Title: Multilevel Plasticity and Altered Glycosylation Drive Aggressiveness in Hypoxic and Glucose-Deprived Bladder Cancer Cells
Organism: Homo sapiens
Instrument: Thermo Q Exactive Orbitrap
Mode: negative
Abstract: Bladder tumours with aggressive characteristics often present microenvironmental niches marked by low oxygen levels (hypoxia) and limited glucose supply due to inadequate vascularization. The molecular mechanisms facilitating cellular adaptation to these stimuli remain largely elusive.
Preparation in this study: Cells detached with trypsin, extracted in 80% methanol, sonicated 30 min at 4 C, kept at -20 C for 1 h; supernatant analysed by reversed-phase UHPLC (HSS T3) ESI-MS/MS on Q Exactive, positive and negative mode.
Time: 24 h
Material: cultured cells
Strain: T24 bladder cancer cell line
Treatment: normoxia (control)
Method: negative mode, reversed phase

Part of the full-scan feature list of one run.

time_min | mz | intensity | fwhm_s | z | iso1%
11.86 | 313.0984 | 4.4e4 | 17 | - | -
11.86 | 117.9242 | 3.9e4 | 12 | - | -
11.88 | 125.8994 | 1.6e5 | 9 | - | -
11.88 | 249.1537 | 7.6e4 | 18 | - | -
11.88 | 556.2777 | 4.0e4 | 10 | - | -
11.88 | 379.2171 | 3.7e4 | 8 | - | -
11.91 | 297.1539 | 5.4e5 | 29 | - | -
11.91 | 295.1759 | 1.9e5 | 14 | - | -
11.91 | 154.9650 | 6.4e4 | 110 | - | -
11.91 | 229.9980 | 6.4e4 | 34 | - | -
11.91 | 134.8993 | 6.3e4 | 18 | - | -
11.91 | 295.1855 | 6.0e4 | 13 | - | -
11.91 | 291.1612 | 4.6e4 | 12 | - | -
11.93 | 113.9255 | 1.9e5 | 59 | - | -
11.93 | 422.2315 | 6.4e4 | 8 | - | -
11.93 | 366.9858 | 5.2e4 | 38 | - | -
11.93 | 531.2748 | 4.9e4 | 10 | - | -
11.93 | 216.8541 | 4.8e4 | 34 | - | -
11.93 | 185.0578 | 4.0e4 | 22 | - | -
11.95 | 1048.6963 | 4.0e5 | 8 | 1 | 67
11.95 | 337.1855 | 4.8e4 | 18 | - | -
11.95 | 165.9347 | 4.2e4 | 21 | - | -
11.97 | 359.2971 | 1.3e5 | 5 | - | -
11.99 | 112.9543 | 1.5e5 | 14 | - | -
11.99 | 182.9968 | 5.2e4 | 35 | - | -
11.99 | 221.0128 | 4.4e4 | 24 | - | -
12.01 | 397.2279 | 5.0e5 | 16 | 1 | 21
12.01 | 269.2133 | 9.3e4 | 17 | - | -
12.01 | 313.0797 | 6.9e4 | 8 | - | -
12.04 | 459.3288 | 2.0e5 | 7 | 1 | 31
12.04 | 572.4666 | 1.2e5 | 5 | - | -
12.04 | 495.3052 | 7.0e4 | 7 | - | -
12.04 | 522.3243 | 7.0e4 | 8 | - | -
12.04 | 262.0102 | 6.0e4 | 56 | - | -
12.04 | 557.2909 | 6.0e4 | 20 | - | -
12.04 | 221.8008 | 4.8e4 | 26 | - | -
12.04 | 217.8493 | 4.0e4 | 13 | - | -
12.06 | 201.0166 | 4.6e4 | 20 | - | -
12.06 | 171.0668 | 4.1e4 | 9 | - | -
12.08 | 125.8994 | 2.0e5 | 22 | - | -
12.08 | 339.3279 | 8.0e4 | 13 | - | -
12.10 | 441.2543 | 3.2e5 | 13 | 1 | 25
12.10 | 653.3042 | 1.1e5 | 18 | - | -
12.10 | 133.0148 | 8.0e4 | 9 | - | -
12.10 | 507.2746 | 7.7e4 | 21 | - | -
12.10 | 362.2383 | 6.2e4 | 9 | - | -
12.10 | 830.5959 | 6.2e4 | 26 | - | -
12.10 | 763.5725 | 6.0e4 | 9 | - | -
12.12 | 114.9333 | 3.4e5 | 227 | - | -
12.12 | 349.2067 | 2.7e5 | 13 | - | -
12.12 | 140.9799 | 2.4e5 | 162 | - | -
12.12 | 183.9919 | 1.8e5 | 223 | - | -
12.12 | 365.3437 | 1.6e5 | 14 | - | -
12.12 | 182.9853 | 9.1e4 | 13 | - | -
12.12 | 491.2138 | 6.2e4 | 11 | - | -
12.12 | 100.9452 | 4.9e4 | 12 | - | -
12.12 | 124.0338 | 4.8e4 | 22 | - | -
12.12 | 152.0347 | 4.7e4 | 16 | - | -
12.12 | 748.5705 | 3.8e4 | 20 | - | -
12.15 | 157.9005 | 1.7e5 | 41 | - | -
12.15 | 129.9751 | 1.5e5 | 25 | - | -
12.15 | 133.0514 | 6.9e4 | 229 | - | -
12.15 | 158.9906 | 6.7e4 | 37 | - | -
12.15 | 84.0080 | 5.4e4 | 29 | - | -
12.15 | 379.2172 | 5.2e4 | 12 | - | -
12.15 | 481.2591 | 5.1e4 | 26 | - | -
12.15 | 486.2856 | 4.5e4 | 13 | - | -
12.15 | 729.5389 | 4.5e4 | 13 | - | -
12.15 | 276.9951 | 3.7e4 | 8 | - | -
12.17 | 128.9961 | 1.4e5 | 26 | - | -
12.17 | 307.1960 | 1.1e5 | 14 | - | -
12.17 | 146.9605 | 6.2e4 | 29 | - | -
12.17 | 134.8898 | 4.7e4 | 12 | - | -
12.19 | 619.2914 | 1.1e5 | 85 | - | -
12.19 | 295.2285 | 6.5e4 | 9 | - | -
12.19 | 160.0148 | 4.6e4 | 10 | - | -
12.21 | 388.2542 | 1.6e5 | 14 | - | -
12.21 | 136.9961 | 9.5e4 | 332 | - | -
12.21 | 303.2012 | 8.4e4 | 16 | - | -
12.21 | 529.3071 | 8.0e4 | 13 | - | -
12.21 | 750.5335 | 4.6e4 | 25 | - | -
12.21 | 806.5850 | 4.3e4 | 13 | - | -
12.23 | 273.0212 | 4.7e4 | 43 | - | -
12.28 | 146.0167 | 7.1e4 | 43 | - | -
12.28 | 241.2180 | 5.5e4 | 29 | - | -
12.30 | 367.3596 | 9.8e4 | 24 | - | -
12.30 | 118.0490 | 3.9e4 | 14 | - | -
12.32 | 160.9351 | 9.7e4 | 63 | - | -
12.32 | 113.0235 | 5.1e4 | 17 | - | -
12.34 | 235.9887 | 3.5e5 | 67 | - | -
12.34 | 199.0137 | 8.5e4 | 228 | - | -
12.34 | 196.8531 | 6.4e4 | 54 | - | -
12.34 | 146.9714 | 5.3e4 | 20 | - | -
12.34 | 146.0353 | 4.1e4 | 20 | - | -
12.37 | 137.9859 | 5.4e5 | 243 | - | -
12.37 | 329.2710 | 5.0e5 | 7 | 1 | 21
12.37 | 567.5380 | 3.9e5 | 5 | - | -
12.37 | 144.9229 | 3.1e5 | 225 | - | -
12.37 | 459.3287 | 2.5e5 | 7 | 1 | 41
12.37 | 351.2530 | 1.8e5 | 16 | - | -
